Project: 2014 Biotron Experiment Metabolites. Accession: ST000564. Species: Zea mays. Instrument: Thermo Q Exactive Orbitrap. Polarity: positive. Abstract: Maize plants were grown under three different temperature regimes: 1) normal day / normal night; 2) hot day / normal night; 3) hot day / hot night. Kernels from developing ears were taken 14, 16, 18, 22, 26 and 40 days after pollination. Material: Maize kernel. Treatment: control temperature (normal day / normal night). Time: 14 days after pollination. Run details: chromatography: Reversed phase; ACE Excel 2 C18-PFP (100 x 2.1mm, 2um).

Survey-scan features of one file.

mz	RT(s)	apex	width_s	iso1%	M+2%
337.0899	434	1.5e6	3	15	-
488.6861	434	2.6e5	4	46	-
102.0071	434	2.2e5	6	-	-
183.0993	434	1.4e5	20	-	-
392.0947	434	1.0e5	4	-	-
332.1335	435	1.3e6	3	15	3
177.0312	435	1.2e6	3	15	-
114.0919	435	7.9e5	70	8	-
399.0608	435	1.8e5	4	15	-
334.0811	435	1.6e5	2	28	-
359.0712	435	1.2e5	4	-	-
70.0133	435	5.7e5	3	-	-
218.0578	435	2.4e5	4	-	-
102.0626	436	1.7e5	3	-	-
94.5463	436	2.1e5	8	-	-
102.0232	436	2.0e5	7	-	-
192.5815	436	1.7e5	4	25	-
196.0973	437	2.0e5	4	-	-
89.5073	437	1.0e6	3	-	-
323.0738	437	2.1e5	4	16	-
236.0585	437	1.5e5	4	-	-
285.5600	437	1.4e5	5	36	-
83.5176	437	1.3e5	16	-	-
532.1674	437	9.9e4	4	-	-
94.5463	439	2.5e5	5	-	-
208.0605	439	1.9e5	4	-	-
102.0614	439	2.3e5	3	-	-
211.0968	440	1.5e5	4	-	-
210.1098	441	1.3e5	10	-	-
104.5325	441	1.2e5	18	-	-
187.1079	441	9.8e4	4	-	-
91.0281	441	9.2e5	3	-	-
70.0132	442	5.8e5	2	-	-
218.9845	442	2.8e5	86	-	-
146.1179	442	1.2e6	5	7	-
102.0622	442	2.2e5	4	-	-
130.5093	443	5.5e5	65	-	-
220.5470	443	1.0e5	4	-	-
102.0123	443	9.9e4	12	-	-
83.5177	443	1.3e5	12	-	-
94.5464	444	2.8e5	4	-	-
91.0282	444	9.4e5	5	-	-
102.0612	444	2.1e5	2	-	-
90.5075	444	2.1e5	7	-	-
73.5324	444	1.3e5	22	-	-
113.0360	444	1.2e5	4	-	-
102.0065	444	1.3e5	2	-	-
82.0230	445	3.9e5	52	-	-
171.9932	445	9.6e5	226	-	-
70.0132	445	5.5e5	4	-	-
229.1546	445	1.5e5	7	-	-
305.1568	446	1.2e6	4	12	-
328.2326	446	5.5e5	4	15	-
283.1753	446	2.7e5	4	13	-
102.0073	446	2.4e5	4	-	-
285.5601	446	1.5e5	5	28	-
112.5201	446	1.1e5	23	-	-
300.2021	446	4.0e5	4	13	-
261.1443	446	2.5e5	4	13	-
173.0302	447	1.3e6	218	-	-
106.0294	447	1.3e5	43	-	-
113.0360	447	1.0e5	3	-	-
199.9879	447	1.5e6	238	-	-
89.5072	447	1.2e6	3	-	-
154.9903	447	8.3e5	244	-	-
193.9737	447	2.8e5	42	-	-
73.5324	447	1.5e5	3	-	-
136.0620	447	1.9e5	5	-	-
102.0230	447	1.7e5	2	-	-
90.9773	448	3.8e5	242	-	-
227.9829	448	2.2e5	182	-	-
70.0132	448	6.0e5	7	-	-
102.0458	448	2.3e5	18	-	-
141.0913	448	1.0e5	37	-	-
220.9347	449	1.2e5	49	-	-
123.0491	449	6.4e5	22	-	-
91.0282	450	9.3e5	8	-	-
192.1386	451	2.1e5	7	13	-
91.0253	451	1.9e5	3	-	-
225.1100	451	1.6e5	13	-	-
226.0551	451	1.2e5	3	-	-
110.5224	451	9.8e5	54	-	-
149.5436	451	1.2e5	3	-	-
197.9929	451	1.1e5	215	-	-
89.5073	452	1.2e6	5	-	-
149.0420	452	9.8e5	3	-	-
102.0235	452	2.3e5	5	-	-
169.5552	452	2.0e5	3	17	-
90.5075	452	1.5e5	5	-	-
212.0556	452	1.8e5	4	-	-
156.0424	452	2.8e5	39	-	-
102.0076	452	2.4e5	2	-	-
102.0123	452	1.0e5	4	-	-
203.5461	452	1.0e5	2	-	-
102.0457	453	1.8e5	4	-	-
353.0839	453	2.8e5	4	17	-
233.0957	454	1.2e5	5	-	-
292.5682	454	1.9e5	3	19	-
113.0361	454	1.7e5	2	-	-
247.5568	454	2.5e5	4	24	-
